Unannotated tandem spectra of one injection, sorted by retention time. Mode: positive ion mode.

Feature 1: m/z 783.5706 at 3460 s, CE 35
| m/z | rel. int. |
|---|---|
| 379.0517 | 45 |
| 393.2953 | 27 |
| 419.4307 | 16 |
| 422.2476 | 40 |
| 519.0768 | 40 |
| 550.2001 | 53 |
| 567.7106 | 10 |
| 577.7304 | 9 |
| 638.2602 | 44 |
| 700.3522 | 53 |
| 703.6559 | 87 |
| 755.4787 | 100 |

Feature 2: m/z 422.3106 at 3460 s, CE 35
| m/z | rel. int. |
|---|---|
| 220.1996 | 9 |
| 249.1707 | 9 |
| 269.2069 | 7 |
| 285.0691 | 10 |
| 323.2025 | 19 |
| 333.0941 | 21 |
| 355.1083 | 7 |
| 365.3304 | 14 |
| 368.7339 | 7 |
| 369.8304 | 12 |
| 392.0021 | 15 |
| 403.2537 | 7 |
| 405.3253 | 100 |
| 406.4399 | 8 |

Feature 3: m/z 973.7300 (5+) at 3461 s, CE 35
| m/z | rel. int. |
|---|---|
| 912.5258 | 17 |
| 934.9741 | 100 |
| 952.3459 | 30 |
| 1058.9458 | 26 |
| 1087.7103 | 68 |
| 1112.1648 | 13 |
| 1140.3181 | 41 |
| 1168.3401 | 37 |
| 1168.9866 | 12 |
| 1936.4200 | 23 |
| 1962.4392 | 13 |
| 1977.7174 | 17 |
| 1989.9490 | 42 |
| 1992.3409 | 24 |

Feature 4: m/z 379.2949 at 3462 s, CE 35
| m/z | rel. int. |
|---|---|
| 245.2579 | 1 |
| 255.2153 | 1 |
| 290.3022 | 3 |
| 344.3406 | 11 |
| 361.3099 | 100 |
| 362.3893 | 20 |

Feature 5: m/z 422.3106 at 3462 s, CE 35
| m/z | rel. int. |
|---|---|
| 155.1803 | 3 |
| 177.0925 | 3 |
| 209.2235 | 4 |
| 219.0895 | 5 |
| 239.9232 | 2 |
| 257.2852 | 3 |
| 269.1310 | 100 |
| 285.1071 | 8 |
| 342.8864 | 3 |
| 351.2148 | 3 |
| 369.2296 | 38 |
| 377.0568 | 2 |
| 386.9182 | 26 |
| 405.1008 | 10 |

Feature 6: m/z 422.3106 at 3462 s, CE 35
| m/z | rel. int. |
|---|---|
| 213.0175 | 5 |
| 267.1855 | 5 |
| 269.1509 | 21 |
| 270.1931 | 25 |
| 301.3494 | 5 |
| 349.3401 | 8 |
| 352.1048 | 6 |
| 370.2846 | 6 |
| 374.0490 | 6 |
| 387.3624 | 6 |
| 388.1102 | 10 |
| 390.8432 | 6 |
| 403.7360 | 16 |
| 405.1279 | 100 |

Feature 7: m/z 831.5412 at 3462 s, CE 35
| m/z | rel. int. |
|---|---|
| 281.7867 | 53 |
| 333.2731 | 39 |
| 427.1901 | 25 |
| 479.5306 | 18 |
| 558.3577 | 47 |
| 576.0915 | 29 |
| 579.3423 | 44 |
| 628.7884 | 44 |
| 670.5274 | 37 |
| 760.2071 | 98 |
| 793.4186 | 46 |
| 795.4088 | 33 |
| 814.1597 | 44 |
| 822.1079 | 100 |

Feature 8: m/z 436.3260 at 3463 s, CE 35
| m/z | rel. int. |
|---|---|
| 176.9987 | 4 |
| 179.2004 | 2 |
| 229.1186 | 7 |
| 233.2012 | 3 |
| 251.2010 | 7 |
| 269.1508 | 100 |
| 351.2957 | 37 |
| 364.2260 | 2 |
| 369.3564 | 42 |
| 383.3402 | 2 |
| 386.9685 | 2 |
| 401.0844 | 1 |
| 417.3106 | 2 |
| 418.2950 | 2 |

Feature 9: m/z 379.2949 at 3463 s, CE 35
| m/z | rel. int. |
|---|---|
| 255.1667 | 1 |
| 290.2691 | 2 |
| 344.3340 | 8 |
| 361.2929 | 100 |
| 362.3494 | 15 |

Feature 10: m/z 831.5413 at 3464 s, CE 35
| m/z | rel. int. |
|---|---|
| 323.3414 | 21 |
| 375.9770 | 18 |
| 417.3538 | 54 |
| 427.3685 | 73 |
| 659.3873 | 78 |
| 689.3455 | 54 |
| 745.4506 | 31 |
| 747.2903 | 54 |
| 772.6501 | 40 |
| 785.6215 | 100 |
| 787.5980 | 65 |
| 795.2838 | 71 |
| 812.4327 | 45 |
| 813.5215 | 53 |

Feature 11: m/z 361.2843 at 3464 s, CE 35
| m/z | rel. int. |
|---|---|
| 164.1357 | 1 |
| 194.0914 | 1 |
| 215.2388 | 1 |
| 227.1610 | 4 |
| 229.2353 | 2 |
| 245.1488 | 8 |
| 247.1990 | 3 |
| 255.2101 | 6 |
| 272.2312 | 4 |
| 273.2570 | 13 |
| 290.2835 | 42 |
| 342.4218 | 9 |
| 344.3357 | 100 |

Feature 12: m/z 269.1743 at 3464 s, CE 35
| m/z | rel. int. |
|---|---|
| 93.0572 | 3 |
| 94.9479 | 2 |
| 121.0012 | 5 |
| 131.0449 | 3 |
| 133.0078 | 7 |
| 135.0957 | 10 |
| 149.0383 | 52 |
| 159.0880 | 45 |
| 177.0804 | 60 |
| 179.1069 | 13 |
| 195.0710 | 100 |
| 212.9634 | 3 |
| 233.2058 | 5 |
| 251.1484 | 25 |

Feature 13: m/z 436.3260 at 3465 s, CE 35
| m/z | rel. int. |
|---|---|
| 176.2247 | 1 |
| 178.9481 | 4 |
| 195.1699 | 2 |
| 229.1406 | 8 |
| 233.1646 | 3 |
| 247.0305 | 2 |
| 251.2132 | 10 |
| 269.2000 | 100 |
| 287.1855 | 2 |
| 345.3710 | 1 |
| 351.3081 | 47 |
| 369.2921 | 41 |
| 390.4718 | 1 |
| 418.5125 | 4 |

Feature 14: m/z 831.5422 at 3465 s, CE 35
| m/z | rel. int. |
|---|---|
| 727.4833 | 17 |
| 744.2161 | 32 |
| 777.4999 | 63 |
| 801.9203 | 30 |
| 812.5440 | 100 |
| 813.3069 | 50 |
| 816.6459 | 54 |

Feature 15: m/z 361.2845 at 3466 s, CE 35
| m/z | rel. int. |
|---|---|
| 164.1153 | 1 |
| 227.1267 | 3 |
| 229.2135 | 1 |
| 245.2115 | 8 |
| 247.2657 | 2 |
| 272.2888 | 2 |
| 273.2672 | 11 |
| 290.2869 | 38 |
| 326.4012 | 3 |
| 342.4140 | 2 |
| 344.3413 | 100 |

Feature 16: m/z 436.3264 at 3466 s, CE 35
| m/z | rel. int. |
|---|---|
| 177.0565 | 3 |
| 178.9883 | 2 |
| 229.1575 | 4 |
| 233.1023 | 3 |
| 251.1932 | 8 |
| 269.1724 | 100 |
| 277.1648 | 1 |
| 351.3553 | 49 |
| 362.2211 | 1 |
| 369.3472 | 41 |
| 386.9993 | 1 |
| 391.1123 | 1 |
| 418.4143 | 2 |
| 419.1312 | 2 |

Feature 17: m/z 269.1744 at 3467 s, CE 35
| m/z | rel. int. |
|---|---|
| 92.9272 | 3 |
| 120.9816 | 4 |
| 133.0463 | 6 |
| 135.0114 | 12 |
| 149.0140 | 51 |
| 159.0845 | 41 |
| 161.1194 | 5 |
| 177.1340 | 59 |
| 179.0106 | 14 |
| 195.0484 | 100 |
| 213.0204 | 7 |
| 215.1556 | 3 |
| 233.2442 | 9 |
| 251.1415 | 35 |

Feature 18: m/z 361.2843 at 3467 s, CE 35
| m/z | rel. int. |
|---|---|
| 164.2022 | 2 |
| 227.2019 | 5 |
| 245.1779 | 10 |
| 247.1307 | 4 |
| 255.1748 | 7 |
| 273.1605 | 12 |
| 290.2847 | 36 |
| 326.3199 | 3 |
| 341.9653 | 2 |
| 344.3181 | 100 |

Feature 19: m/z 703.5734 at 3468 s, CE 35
| m/z | rel. int. |
|---|---|
| 341.0594 | 7 |
| 361.4081 | 4 |
| 400.7878 | 5 |
| 457.4199 | 5 |
| 459.2201 | 15 |
| 502.8438 | 6 |
| 541.4589 | 4 |
| 558.1979 | 4 |
| 585.1682 | 4 |
| 586.9144 | 5 |
| 626.4694 | 8 |
| 667.3622 | 11 |
| 677.6118 | 5 |
| 685.5444 | 100 |

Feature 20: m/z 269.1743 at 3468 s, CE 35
| m/z | rel. int. |
|---|---|
| 92.9879 | 8 |
| 96.9587 | 3 |
| 106.9566 | 4 |
| 121.0335 | 5 |
| 135.0572 | 17 |
| 149.1304 | 70 |
| 159.0122 | 48 |
| 177.0823 | 98 |
| 179.1203 | 15 |
| 195.0947 | 100 |
| 213.0619 | 8 |
| 223.2654 | 3 |
| 233.1311 | 5 |
| 251.1937 | 53 |

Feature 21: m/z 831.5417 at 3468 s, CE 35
| m/z | rel. int. |
|---|---|
| 388.2629 | 25 |
| 579.5427 | 55 |
| 670.4501 | 21 |
| 767.8718 | 100 |
| 796.2004 | 40 |
| 804.5991 | 82 |
| 814.3138 | 64 |

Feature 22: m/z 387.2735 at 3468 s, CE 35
| m/z | rel. int. |
|---|---|
| 118.8752 | 7 |
| 181.1898 | 7 |
| 211.0370 | 25 |
| 226.8929 | 30 |
| 231.0857 | 10 |
| 269.2961 | 46 |
| 273.0779 | 15 |
| 277.3207 | 22 |
| 327.0832 | 9 |
| 338.9984 | 8 |
| 351.3070 | 84 |
| 359.1464 | 9 |
| 369.3015 | 100 |
| 373.3127 | 17 |

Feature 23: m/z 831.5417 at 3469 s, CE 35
| m/z | rel. int. |
|---|---|
| 355.1251 | 13 |
| 416.0934 | 18 |
| 530.5684 | 19 |
| 605.1368 | 13 |
| 627.2715 | 31 |
| 629.7515 | 59 |
| 644.6239 | 12 |
| 671.5721 | 24 |
| 745.1496 | 27 |
| 787.5683 | 15 |
| 795.5062 | 16 |
| 796.6567 | 23 |
| 814.5547 | 100 |
| 821.7725 | 15 |

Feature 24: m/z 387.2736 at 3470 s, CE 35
| m/z | rel. int. |
|---|---|
| 193.0750 | 4 |
| 225.1042 | 14 |
| 247.2782 | 11 |
| 260.1109 | 5 |
| 318.2288 | 8 |
| 327.3627 | 8 |
| 341.3107 | 4 |
| 342.0555 | 8 |
| 345.9550 | 5 |
| 351.2887 | 27 |
| 357.2822 | 13 |
| 369.2483 | 100 |
| 372.0377 | 16 |
| 373.6977 | 9 |

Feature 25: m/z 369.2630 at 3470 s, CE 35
| m/z | rel. int. |
|---|---|
| 133.1106 | 2 |
| 140.0290 | 2 |
| 150.1521 | 2 |
| 163.1515 | 2 |
| 196.1301 | 2 |
| 200.2055 | 2 |
| 232.2453 | 2 |
| 242.2795 | 5 |
| 259.7257 | 2 |
| 277.2523 | 26 |
| 278.3087 | 69 |
| 295.2127 | 5 |
| 296.2624 | 37 |
| 352.2202 | 100 |

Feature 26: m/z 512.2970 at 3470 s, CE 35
| m/z | rel. int. |
|---|---|
| 243.2831 | 3 |
| 279.2039 | 6 |
| 296.7843 | 1 |
| 323.2066 | 2 |
| 348.9899 | 1 |
| 353.2907 | 13 |
| 353.9666 | 1 |
| 371.3616 | 27 |
| 415.2540 | 14 |
| 433.2845 | 58 |
| 451.1447 | 60 |
| 469.1142 | 2 |
| 476.4528 | 6 |
| 494.2556 | 100 |

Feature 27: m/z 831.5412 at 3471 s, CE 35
| m/z | rel. int. |
|---|---|
| 370.8121 | 14 |
| 396.1908 | 18 |
| 418.3340 | 16 |
| 693.5665 | 54 |
| 719.6900 | 21 |
| 757.8959 | 31 |
| 793.8758 | 15 |
| 796.4642 | 84 |
| 797.4025 | 17 |
| 801.8017 | 100 |
| 805.4960 | 83 |
| 808.4805 | 14 |
| 814.1938 | 34 |
| 815.5150 | 23 |

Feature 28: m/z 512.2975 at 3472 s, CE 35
| m/z | rel. int. |
|---|---|
| 243.1246 | 1 |
| 279.1992 | 9 |
| 321.0782 | 2 |
| 335.2260 | 1 |
| 353.3405 | 12 |
| 371.3304 | 26 |
| 415.2991 | 15 |
| 433.2052 | 45 |
| 451.2372 | 46 |
| 458.4178 | 1 |
| 469.2296 | 4 |
| 476.4088 | 6 |
| 494.2556 | 100 |
| 499.4625 | 2 |

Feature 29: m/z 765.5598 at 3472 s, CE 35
| m/z | rel. int. |
|---|---|
| 292.1344 | 18 |
| 419.4775 | 24 |
| 441.1433 | 15 |
| 459.1358 | 43 |
| 541.1431 | 27 |
| 562.6359 | 83 |
| 633.4238 | 23 |
| 649.5101 | 27 |
| 691.0278 | 29 |
| 711.1131 | 24 |
| 741.7817 | 72 |
| 745.4647 | 100 |
| 747.1866 | 23 |
| 754.3913 | 42 |

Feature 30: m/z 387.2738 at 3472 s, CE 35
| m/z | rel. int. |
|---|---|
| 253.2046 | 7 |
| 271.1751 | 10 |
| 295.0686 | 9 |
| 295.9918 | 6 |
| 323.2686 | 16 |
| 328.2089 | 7 |
| 341.0563 | 7 |
| 351.0300 | 34 |
| 351.7003 | 21 |
| 352.4352 | 9 |
| 356.9075 | 9 |
| 369.1207 | 100 |
| 370.2378 | 12 |
| 378.1378 | 9 |

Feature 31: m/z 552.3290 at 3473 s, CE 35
| m/z | rel. int. |
|---|---|
| 183.9916 | 4 |
| 515.1876 | 1 |
| 516.3342 | 8 |
| 534.3381 | 100 |
| 535.0662 | 1 |

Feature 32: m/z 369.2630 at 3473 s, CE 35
| m/z | rel. int. |
|---|---|
| 133.0332 | 2 |
| 148.8867 | 1 |
| 165.2059 | 2 |
| 170.8996 | 1 |
| 174.9151 | 2 |
| 203.0901 | 3 |
| 226.9395 | 1 |
| 235.1463 | 2 |
| 241.2451 | 3 |
| 259.2071 | 9 |
| 277.2267 | 70 |
| 295.2392 | 34 |
| 351.2398 | 100 |
| 356.7325 | 2 |

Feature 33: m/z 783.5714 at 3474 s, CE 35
| m/z | rel. int. |
|---|---|
| 331.8318 | 7 |
| 341.1468 | 20 |
| 387.3837 | 11 |
| 550.3968 | 11 |
| 564.2809 | 25 |
| 582.4133 | 20 |
| 624.8583 | 7 |
| 755.4907 | 9 |
| 756.4249 | 40 |
| 765.7505 | 100 |
| 772.9032 | 10 |

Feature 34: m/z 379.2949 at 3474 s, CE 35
| m/z | rel. int. |
|---|---|
| 291.3311 | 1 |
| 344.3662 | 3 |
| 345.4217 | 3 |
| 361.3528 | 59 |
| 362.3285 | 100 |

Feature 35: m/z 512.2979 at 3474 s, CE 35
| m/z | rel. int. |
|---|---|
| 279.2370 | 9 |
| 321.1564 | 3 |
| 323.0986 | 2 |
| 353.2866 | 10 |
| 371.3170 | 29 |
| 415.3539 | 21 |
| 433.2102 | 47 |
| 451.1874 | 58 |
| 454.3070 | 2 |
| 458.4016 | 2 |
| 469.1559 | 2 |
| 476.3202 | 3 |
| 494.3411 | 100 |
| 496.3062 | 2 |

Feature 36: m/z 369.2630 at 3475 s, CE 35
| m/z | rel. int. |
|---|---|
| 133.0553 | 2 |
| 167.0246 | 1 |
| 173.1628 | 1 |
| 177.0199 | 6 |
| 194.9381 | 2 |
| 241.1929 | 6 |
| 259.2502 | 7 |
| 277.2123 | 51 |
| 279.2032 | 2 |
| 295.2592 | 20 |
| 323.2149 | 1 |
| 327.2093 | 4 |
| 347.6587 | 2 |
| 351.3187 | 100 |

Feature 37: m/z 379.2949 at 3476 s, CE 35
| m/z | rel. int. |
|---|---|
| 290.2875 | 1 |
| 344.3904 | 4 |
| 345.2957 | 2 |
| 361.3434 | 59 |
| 362.3308 | 100 |
| 363.4469 | 2 |

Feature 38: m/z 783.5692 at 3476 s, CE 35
| m/z | rel. int. |
|---|---|
| 379.3801 | 44 |
| 390.0152 | 40 |
| 575.0241 | 92 |
| 591.6819 | 87 |
| 621.3377 | 99 |
| 681.3791 | 86 |
| 704.7036 | 39 |
| 713.1863 | 46 |
| 725.3512 | 50 |
| 737.0211 | 100 |
| 741.0449 | 70 |
| 770.3599 | 43 |
| 771.9496 | 84 |
| 777.7375 | 81 |

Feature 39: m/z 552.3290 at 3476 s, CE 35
| m/z | rel. int. |
|---|---|
| 183.9926 | 4 |
| 516.2944 | 7 |
| 534.3439 | 100 |

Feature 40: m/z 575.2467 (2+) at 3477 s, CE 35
| m/z | rel. int. |
|---|---|
| 262.6877 | 7 |
| 281.1864 | 17 |
| 478.3235 | 8 |
| 502.0208 | 7 |
| 510.9260 | 8 |
| 557.3811 | 35 |
| 637.1351 | 13 |
| 722.3574 | 15 |
| 851.3701 | 7 |
| 852.3174 | 9 |
| 869.2803 | 75 |
| 873.5829 | 8 |
| 966.3022 | 27 |
| 984.2242 | 100 |

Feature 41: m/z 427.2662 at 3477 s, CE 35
| m/z | rel. int. |
|---|---|
| 269.2285 | 34 |
| 279.3495 | 8 |
| 309.3181 | 12 |
| 310.3503 | 6 |
| 327.2712 | 100 |
| 339.2753 | 26 |
| 352.1062 | 6 |
| 353.2577 | 23 |
| 355.3930 | 13 |
| 367.0704 | 5 |
| 385.7464 | 6 |
| 395.4160 | 5 |
| 408.2628 | 6 |
| 409.2670 | 75 |

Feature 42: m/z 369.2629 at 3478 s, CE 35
| m/z | rel. int. |
|---|---|
| 149.0644 | 3 |
| 165.0876 | 2 |
| 173.1404 | 3 |
| 179.0778 | 2 |
| 207.1422 | 2 |
| 213.1375 | 2 |
| 241.2065 | 5 |
| 253.1841 | 3 |
| 259.2818 | 8 |
| 269.1483 | 2 |
| 277.3250 | 70 |
| 295.2433 | 29 |
| 327.1120 | 2 |
| 351.3215 | 100 |

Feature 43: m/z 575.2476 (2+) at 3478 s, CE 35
| m/z | rel. int. |
|---|---|
| 166.0220 | 9 |
| 263.2083 | 8 |
| 280.8564 | 17 |
| 428.2272 | 13 |
| 493.0222 | 11 |
| 510.8189 | 23 |
| 557.3572 | 14 |
| 722.1709 | 18 |
| 851.4579 | 13 |
| 852.4546 | 9 |
| 869.1711 | 49 |
| 966.1401 | 14 |
| 967.5864 | 8 |
| 984.2605 | 100 |

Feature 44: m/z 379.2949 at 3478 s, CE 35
| m/z | rel. int. |
|---|---|
| 344.4232 | 3 |
| 361.4189 | 60 |
| 362.3730 | 100 |
| 363.3749 | 2 |

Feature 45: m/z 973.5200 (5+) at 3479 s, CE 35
| m/z | rel. int. |
|---|---|
| 934.7377 | 15 |
| 952.4340 | 10 |
| 1034.3491 | 7 |
| 1087.5842 | 27 |
| 1139.9580 | 14 |
| 1869.6849 | 29 |
| 1914.2477 | 11 |
| 1921.3425 | 16 |
| 1929.2216 | 8 |
| 1965.8236 | 100 |
| 1970.4620 | 15 |
| 1983.5822 | 12 |
| 1992.9916 | 8 |
| 1994.3767 | 11 |

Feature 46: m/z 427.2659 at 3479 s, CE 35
| m/z | rel. int. |
|---|---|
| 248.0096 | 4 |
| 267.9160 | 6 |
| 269.0887 | 12 |
| 295.2821 | 11 |
| 301.3519 | 3 |
| 325.1645 | 4 |
| 327.3418 | 76 |
| 328.3997 | 4 |
| 339.2289 | 3 |
| 353.4056 | 14 |
| 367.2493 | 6 |
| 399.1927 | 5 |
| 409.3025 | 100 |
| 410.1541 | 7 |

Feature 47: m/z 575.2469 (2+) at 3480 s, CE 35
| m/z | rel. int. |
|---|---|
| 165.9499 | 8 |
| 281.1353 | 26 |
| 428.2337 | 9 |
| 478.1004 | 10 |
| 510.7047 | 10 |
| 552.3271 | 10 |
| 557.2711 | 40 |
| 722.3339 | 17 |
| 759.3205 | 10 |
| 851.3735 | 18 |
| 869.2545 | 80 |
| 966.4376 | 25 |
| 983.7352 | 15 |
| 984.3458 | 100 |

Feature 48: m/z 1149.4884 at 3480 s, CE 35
| m/z | rel. int. |
|---|---|
| 606.4368 | 15 |
| 704.1818 | 4 |
| 722.5248 | 7 |
| 851.3779 | 10 |
| 855.4375 | 7 |
| 869.6067 | 8 |
| 966.5321 | 8 |
| 1075.1042 | 7 |
| 1077.2867 | 10 |
| 1087.6743 | 14 |
| 1126.2426 | 5 |
| 1126.9725 | 13 |
| 1131.5625 | 100 |
| 1134.4890 | 15 |

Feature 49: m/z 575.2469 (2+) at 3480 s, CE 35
| m/z | rel. int. |
|---|---|
| 281.2408 | 33 |
| 281.9375 | 9 |
| 427.9495 | 10 |
| 510.9664 | 23 |
| 557.3076 | 11 |
| 722.2684 | 27 |
| 723.2603 | 19 |
| 851.2589 | 17 |
| 869.2266 | 100 |
| 870.2988 | 27 |
| 966.3168 | 17 |
| 967.4133 | 25 |
| 984.3100 | 86 |
| 985.2094 | 45 |

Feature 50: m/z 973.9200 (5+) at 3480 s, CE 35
| m/z | rel. int. |
|---|---|
| 912.2277 | 26 |
| 934.8242 | 88 |
| 952.2312 | 50 |
| 1059.2024 | 42 |
| 1087.7209 | 76 |
| 1133.3375 | 26 |
| 1140.2540 | 49 |
| 1168.5360 | 30 |
| 1929.9972 | 18 |
| 1941.7701 | 100 |
| 1952.5421 | 22 |
| 1955.1447 | 31 |
| 1980.6311 | 22 |
| 1988.1976 | 27 |

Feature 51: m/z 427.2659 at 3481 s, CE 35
| m/z | rel. int. |
|---|---|
| 207.0419 | 5 |
| 269.1178 | 36 |
| 283.1469 | 6 |
| 295.1140 | 5 |
| 296.9567 | 6 |
| 315.0068 | 8 |
| 327.2927 | 67 |
| 339.2607 | 13 |
| 353.1053 | 19 |
| 391.4193 | 17 |
| 395.4566 | 6 |
| 408.7884 | 37 |
| 409.4799 | 100 |
| 419.8712 | 7 |

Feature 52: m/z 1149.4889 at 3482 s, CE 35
| m/z | rel. int. |
|---|---|
| 392.0805 | 5 |
| 668.1506 | 14 |
| 672.3914 | 17 |
| 711.4825 | 6 |
| 966.6348 | 6 |
| 1002.6093 | 7 |
| 1009.8857 | 6 |
| 1065.9912 | 12 |
| 1073.4050 | 6 |
| 1074.0267 | 13 |
| 1102.3579 | 4 |
| 1118.6799 | 6 |
| 1123.1493 | 6 |
| 1131.4011 | 100 |

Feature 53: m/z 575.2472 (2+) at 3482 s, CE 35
| m/z | rel. int. |
|---|---|
| 281.1650 | 32 |
| 428.1725 | 9 |
| 510.8510 | 18 |
| 557.3068 | 19 |
| 557.9178 | 12 |
| 722.2103 | 25 |
| 723.3672 | 8 |
| 851.3520 | 9 |
| 869.2390 | 69 |
| 870.3515 | 22 |
| 966.3728 | 24 |
| 967.5135 | 8 |
| 984.2940 | 100 |
| 985.2275 | 27 |

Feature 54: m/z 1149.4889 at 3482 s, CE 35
| m/z | rel. int. |
|---|---|
| 672.2546 | 34 |
| 673.0646 | 7 |
| 741.3297 | 8 |
| 759.4596 | 10 |
| 831.4840 | 7 |
| 851.8239 | 7 |
| 852.6027 | 17 |
| 855.5349 | 9 |
| 867.3395 | 6 |
| 932.3657 | 12 |
| 1063.2744 | 9 |
| 1105.6289 | 11 |
| 1131.4592 | 97 |
| 1132.4065 | 100 |

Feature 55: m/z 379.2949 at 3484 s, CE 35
| m/z | rel. int. |
|---|---|
| 343.6588 | 1 |
| 344.4071 | 3 |
| 361.3183 | 100 |

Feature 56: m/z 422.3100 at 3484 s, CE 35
| m/z | rel. int. |
|---|---|
| 229.1607 | 18 |
| 247.1717 | 21 |
| 267.2205 | 18 |
| 269.1630 | 68 |
| 285.3057 | 30 |
| 355.3750 | 29 |
| 369.2673 | 70 |
| 373.0174 | 45 |
| 386.8314 | 100 |
| 390.9657 | 44 |
| 392.3805 | 13 |
| 402.1912 | 23 |
| 404.1152 | 52 |
| 405.1456 | 53 |

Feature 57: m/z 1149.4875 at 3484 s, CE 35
| m/z | rel. int. |
|---|---|
| 741.3978 | 7 |
| 788.7668 | 12 |
| 960.4314 | 21 |
| 1113.2469 | 26 |
| 1114.5352 | 42 |
| 1131.6453 | 100 |
| 1136.0491 | 16 |

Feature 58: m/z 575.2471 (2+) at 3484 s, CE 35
| m/z | rel. int. |
|---|---|
| 281.1375 | 23 |
| 493.0690 | 10 |
| 510.7068 | 12 |
| 557.4955 | 35 |
| 722.1979 | 22 |
| 759.4318 | 9 |
| 851.2083 | 12 |
| 852.2455 | 12 |
| 869.2280 | 77 |
| 870.2599 | 20 |
| 966.3723 | 25 |
| 967.4974 | 12 |
| 984.2023 | 100 |
| 985.3238 | 36 |

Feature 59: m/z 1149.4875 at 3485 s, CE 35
| m/z | rel. int. |
|---|---|
| 704.4107 | 7 |
| 705.4697 | 7 |
| 843.9044 | 13 |
| 852.5162 | 12 |
| 868.9874 | 19 |
| 937.0349 | 11 |
| 944.0168 | 6 |
| 967.5297 | 23 |
| 1020.0856 | 7 |
| 1095.4399 | 17 |
| 1119.8848 | 16 |
| 1131.4434 | 26 |
| 1132.4688 | 100 |
| 1134.0642 | 16 |

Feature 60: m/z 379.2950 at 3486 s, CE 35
| m/z | rel. int. |
|---|---|
| 344.4088 | 2 |
| 361.3194 | 100 |
| 362.3877 | 1 |

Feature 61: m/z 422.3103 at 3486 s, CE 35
| m/z | rel. int. |
|---|---|
| 188.1621 | 26 |
| 228.9968 | 30 |
| 246.9037 | 20 |
| 269.1453 | 36 |
| 297.2795 | 22 |
| 311.1280 | 20 |
| 355.1556 | 33 |
| 369.2307 | 40 |
| 376.2650 | 44 |
| 377.3836 | 22 |
| 387.1321 | 75 |
| 391.3056 | 21 |
| 394.4427 | 28 |
| 404.8079 | 100 |

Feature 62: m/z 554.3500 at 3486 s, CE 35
| m/z | rel. int. |
|---|---|
| 184.0654 | 63 |
| 258.0287 | 2 |
| 367.2319 | 1 |
| 412.2832 | 2 |
| 413.7928 | 1 |
| 438.7061 | 1 |
| 492.4364 | 1 |
| 494.3796 | 1 |
| 495.5331 | 3 |
| 512.0983 | 2 |
| 517.3261 | 4 |
| 535.4613 | 19 |
| 536.4800 | 100 |
| 544.8483 | 4 |

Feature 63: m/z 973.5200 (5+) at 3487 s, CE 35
| m/z | rel. int. |
|---|---|
| 912.2109 | 13 |
| 915.0850 | 10 |
| 934.7289 | 15 |
| 935.7357 | 11 |
| 952.3516 | 20 |
| 1058.9962 | 17 |
| 1087.5441 | 36 |
| 1133.3452 | 12 |
| 1140.2233 | 37 |
| 1915.8694 | 100 |
| 1947.2191 | 80 |
| 1972.5702 | 32 |
| 1985.9210 | 11 |
| 1988.4745 | 20 |

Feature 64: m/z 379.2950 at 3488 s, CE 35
| m/z | rel. int. |
|---|---|
| 344.3029 | 2 |
| 361.3235 | 100 |
| 362.3921 | 1 |

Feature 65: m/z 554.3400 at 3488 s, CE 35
| m/z | rel. int. |
|---|---|
| 184.0925 | 78 |
| 340.3218 | 2 |
| 367.3512 | 1 |
| 399.9235 | 4 |
| 413.3933 | 2 |
| 485.1760 | 1 |
| 514.9141 | 2 |
| 517.4638 | 4 |
| 520.6672 | 2 |
| 523.0461 | 2 |
| 535.4491 | 16 |
| 536.4333 | 100 |
| 537.4675 | 3 |
| 545.6559 | 1 |

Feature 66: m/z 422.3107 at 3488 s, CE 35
| m/z | rel. int. |
|---|---|
| 120.8987 | 28 |
| 229.2516 | 77 |
| 265.1991 | 30 |
| 269.2442 | 50 |
| 334.1226 | 22 |
| 336.3437 | 28 |
| 337.3735 | 55 |
| 351.2353 | 28 |
| 354.8546 | 38 |
| 387.0519 | 100 |
| 390.6536 | 39 |
| 391.2569 | 64 |
| 404.2005 | 91 |
| 405.3691 | 47 |

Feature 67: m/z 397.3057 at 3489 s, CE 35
| m/z | rel. int. |
|---|---|
| 361.3381 | 16 |
| 362.2575 | 2 |
| 379.3030 | 100 |

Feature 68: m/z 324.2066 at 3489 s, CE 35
| m/z | rel. int. |
|---|---|
| 212.0483 | 2 |
| 268.1512 | 100 |

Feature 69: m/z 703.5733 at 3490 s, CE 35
| m/z | rel. int. |
|---|---|
| 317.3293 | 6 |
| 364.3660 | 6 |
| 459.4813 | 7 |
| 500.9193 | 6 |
| 626.6337 | 11 |
| 634.6385 | 5 |
| 649.0893 | 15 |
| 660.3325 | 5 |
| 667.4872 | 30 |
| 674.8163 | 5 |
| 678.5582 | 21 |
| 679.3632 | 9 |
| 685.5230 | 100 |
| 691.0488 | 8 |

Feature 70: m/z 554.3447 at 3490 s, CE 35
| m/z | rel. int. |
|---|---|
| 184.0392 | 57 |
| 436.4172 | 2 |
| 443.5029 | 3 |
| 448.3123 | 1 |
| 510.2145 | 2 |
| 519.1603 | 3 |
| 536.4109 | 100 |

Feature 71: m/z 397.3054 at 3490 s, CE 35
| m/z | rel. int. |
|---|---|
| 361.3619 | 17 |
| 379.2985 | 100 |

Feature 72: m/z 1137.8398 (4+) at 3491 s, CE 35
| m/z | rel. int. |
|---|---|
| 1009.1727 | 27 |
| 1033.4280 | 19 |
| 1061.8236 | 38 |
| 1089.9200 | 33 |
| 1107.2095 | 20 |
| 1111.5559 | 21 |
| 1307.4982 | 36 |
| 1345.1005 | 100 |
| 1345.7902 | 20 |
| 1415.1136 | 61 |
| 1970.3988 | 24 |
| 1971.5485 | 92 |
| 1983.5211 | 35 |
| 1995.3782 | 30 |

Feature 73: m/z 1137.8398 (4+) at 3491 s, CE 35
| m/z | rel. int. |
|---|---|
| 1009.1624 | 34 |
| 1033.4111 | 28 |
| 1054.5366 | 38 |
| 1061.5227 | 50 |
| 1089.8199 | 26 |
| 1106.9626 | 12 |
| 1111.5552 | 18 |
| 1307.0310 | 44 |
| 1345.0282 | 100 |
| 1415.0001 | 38 |
| 1452.7975 | 20 |
| 1890.6053 | 12 |
| 1949.0236 | 45 |
| 1992.1552 | 11 |

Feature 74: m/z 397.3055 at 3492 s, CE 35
| m/z | rel. int. |
|---|---|
| 361.3097 | 17 |
| 362.1788 | 1 |
| 379.3705 | 100 |

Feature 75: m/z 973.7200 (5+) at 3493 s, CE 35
| m/z | rel. int. |
|---|---|
| 912.1610 | 29 |
| 934.8104 | 65 |
| 952.1175 | 56 |
| 952.7524 | 22 |
| 1059.1233 | 32 |
| 1087.6298 | 100 |
| 1139.9834 | 47 |
| 1140.8455 | 28 |
| 1168.5193 | 40 |
| 1892.8470 | 99 |
| 1918.2025 | 55 |
| 1961.2101 | 39 |
| 1962.0157 | 22 |
| 1996.6329 | 41 |

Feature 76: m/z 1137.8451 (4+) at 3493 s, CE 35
| m/z | rel. int. |
|---|---|
| 1009.2559 | 21 |
| 1033.3760 | 19 |
| 1061.6873 | 39 |
| 1089.7151 | 20 |
| 1306.9686 | 36 |
| 1345.0690 | 100 |
| 1415.2484 | 47 |
| 1452.5511 | 27 |
| 1899.5045 | 17 |
| 1907.8328 | 17 |
| 1929.2673 | 20 |
| 1954.1814 | 63 |
| 1983.7410 | 18 |
| 1984.6954 | 26 |

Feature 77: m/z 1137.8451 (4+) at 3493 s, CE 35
| m/z | rel. int. |
|---|---|
| 1009.1831 | 34 |
| 1033.4135 | 32 |
| 1054.2235 | 8 |
| 1054.8657 | 15 |
| 1061.7505 | 34 |
| 1089.9067 | 46 |
| 1107.4116 | 9 |
| 1111.5735 | 12 |
| 1307.0896 | 51 |
| 1344.6158 | 11 |
| 1345.4042 | 100 |
| 1415.0410 | 27 |
| 1994.9301 | 25 |
| 1998.4491 | 98 |

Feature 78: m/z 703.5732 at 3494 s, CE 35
| m/z | rel. int. |
|---|---|
| 285.9768 | 5 |
| 439.4592 | 6 |
| 454.5391 | 6 |
| 457.0662 | 9 |
| 505.4841 | 12 |
| 553.6274 | 9 |
| 568.4312 | 10 |
| 626.8328 | 6 |
| 647.0663 | 5 |
| 659.4069 | 9 |
| 667.3989 | 100 |
| 668.1821 | 18 |
| 683.2222 | 21 |
| 685.4756 | 99 |

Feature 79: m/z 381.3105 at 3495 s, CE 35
| m/z | rel. int. |
|---|---|
| 363.3524 | 100 |
| 364.3098 | 3 |

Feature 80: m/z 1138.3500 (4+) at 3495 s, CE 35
| m/z | rel. int. |
|---|---|
| 1009.1276 | 35 |
| 1033.4463 | 33 |
| 1054.9568 | 40 |
| 1061.5522 | 47 |
| 1062.2107 | 23 |
| 1090.1067 | 30 |
| 1111.6028 | 42 |
| 1307.0072 | 65 |
| 1345.0394 | 94 |
| 1345.7728 | 57 |
| 1415.0948 | 77 |
| 1889.9167 | 26 |
| 1927.5032 | 48 |
| 1993.3104 | 100 |

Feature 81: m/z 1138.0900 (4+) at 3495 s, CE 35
| m/z | rel. int. |
|---|---|
| 1009.1041 | 17 |
| 1033.4028 | 43 |
| 1054.5454 | 27 |
| 1061.6163 | 43 |
| 1089.9094 | 34 |
| 1111.6726 | 13 |
| 1307.0513 | 60 |
| 1345.0897 | 100 |
| 1415.1770 | 41 |
| 1452.9044 | 12 |
| 1884.2450 | 15 |
| 1954.0085 | 15 |
| 1966.3448 | 13 |
| 1976.4348 | 43 |

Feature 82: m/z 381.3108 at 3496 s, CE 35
| m/z | rel. int. |
|---|---|
| 363.3317 | 100 |
| 364.4366 | 2 |

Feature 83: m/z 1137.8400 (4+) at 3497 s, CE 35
| m/z | rel. int. |
|---|---|
| 1008.8274 | 27 |
| 1033.1870 | 36 |
| 1054.6115 | 20 |
| 1061.4182 | 42 |
| 1111.7417 | 20 |
| 1306.9133 | 39 |
| 1344.9891 | 100 |
| 1414.9462 | 32 |
| 1902.4470 | 49 |
| 1927.0592 | 44 |
| 1943.3405 | 99 |
| 1948.4529 | 15 |
| 1992.9454 | 86 |
| 1999.2948 | 21 |

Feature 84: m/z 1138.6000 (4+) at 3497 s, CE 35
| m/z | rel. int. |
|---|---|
| 1009.3420 | 29 |
| 1033.5380 | 31 |
| 1054.8115 | 17 |
| 1061.7915 | 50 |
| 1090.0221 | 42 |
| 1107.1370 | 12 |
| 1111.9548 | 20 |
| 1306.6855 | 9 |
| 1307.4712 | 49 |
| 1344.6996 | 9 |
| 1345.5571 | 100 |
| 1415.2234 | 36 |
| 1415.8702 | 17 |
| 1452.9265 | 17 |

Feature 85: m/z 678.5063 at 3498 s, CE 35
| m/z | rel. int. |
|---|---|
| 383.0517 | 30 |
| 467.0243 | 61 |
| 506.4101 | 22 |
| 513.8512 | 24 |
| 605.4428 | 52 |
| 608.6207 | 21 |
| 618.4939 | 25 |
| 621.1536 | 33 |
| 640.9330 | 63 |
| 649.5434 | 20 |
| 659.8207 | 48 |
| 660.6376 | 100 |
| 661.3648 | 20 |
| 667.6039 | 52 |

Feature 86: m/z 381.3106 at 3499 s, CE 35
| m/z | rel. int. |
|---|---|
| 363.2965 | 100 |
| 364.3112 | 2 |

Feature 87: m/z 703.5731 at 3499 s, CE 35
| m/z | rel. int. |
|---|---|
| 392.4123 | 7 |
| 458.7411 | 13 |
| 485.2457 | 8 |
| 497.4806 | 14 |
| 560.8964 | 10 |
| 618.0882 | 10 |
| 638.2272 | 10 |
| 656.1473 | 16 |
| 660.7567 | 11 |
| 665.0994 | 25 |
| 668.4016 | 38 |
| 685.6279 | 38 |
| 686.4454 | 100 |
| 687.2990 | 10 |

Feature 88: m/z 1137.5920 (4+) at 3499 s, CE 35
| m/z | rel. int. |
|---|---|
| 1009.2234 | 36 |
| 1033.6696 | 27 |
| 1054.8599 | 29 |
| 1061.7079 | 39 |
| 1090.0756 | 39 |
| 1107.4370 | 21 |
| 1112.0906 | 23 |
| 1307.3292 | 46 |
| 1345.2574 | 100 |
| 1345.9906 | 20 |
| 1415.4243 | 50 |
| 1453.1718 | 10 |
| 1944.6389 | 11 |
| 1950.6881 | 18 |

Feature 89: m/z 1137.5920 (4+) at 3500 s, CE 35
| m/z | rel. int. |
|---|---|
| 1009.1451 | 28 |
| 1033.4365 | 33 |
| 1054.5216 | 25 |
| 1061.5270 | 42 |
| 1089.7365 | 48 |
| 1111.5869 | 26 |
| 1306.9105 | 55 |
| 1344.8925 | 96 |
| 1415.2130 | 66 |
| 1452.6381 | 36 |
| 1871.3732 | 20 |
| 1913.6746 | 25 |
| 1920.9537 | 100 |
| 1951.0813 | 38 |

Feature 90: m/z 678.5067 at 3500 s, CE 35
| m/z | rel. int. |
|---|---|
| 244.7580 | 28 |
| 490.2814 | 17 |
| 492.2715 | 20 |
| 495.1103 | 17 |
| 538.2355 | 17 |
| 591.0956 | 20 |
| 595.8661 | 23 |
| 601.2106 | 21 |
| 633.6004 | 17 |
| 637.5777 | 25 |
| 650.7809 | 32 |
| 659.2527 | 24 |
| 660.4105 | 74 |
| 668.2646 | 100 |

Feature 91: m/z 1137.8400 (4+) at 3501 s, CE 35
| m/z | rel. int. |
|---|---|
| 1008.9968 | 25 |
| 1033.3799 | 55 |
| 1054.5361 | 44 |
| 1061.5077 | 71 |
| 1089.5343 | 34 |
| 1111.3662 | 23 |
| 1306.8374 | 56 |
| 1344.9264 | 100 |
| 1414.8136 | 41 |
| 1945.1278 | 45 |
| 1960.1105 | 24 |
| 1975.9094 | 26 |
| 1986.6473 | 20 |
| 1989.4857 | 23 |

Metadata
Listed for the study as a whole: food metagenome, blank sample
Acquired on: LTQ-FT (Thermo Fisher Scientific)
Run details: organism: food metagenome; food: Bread
Study: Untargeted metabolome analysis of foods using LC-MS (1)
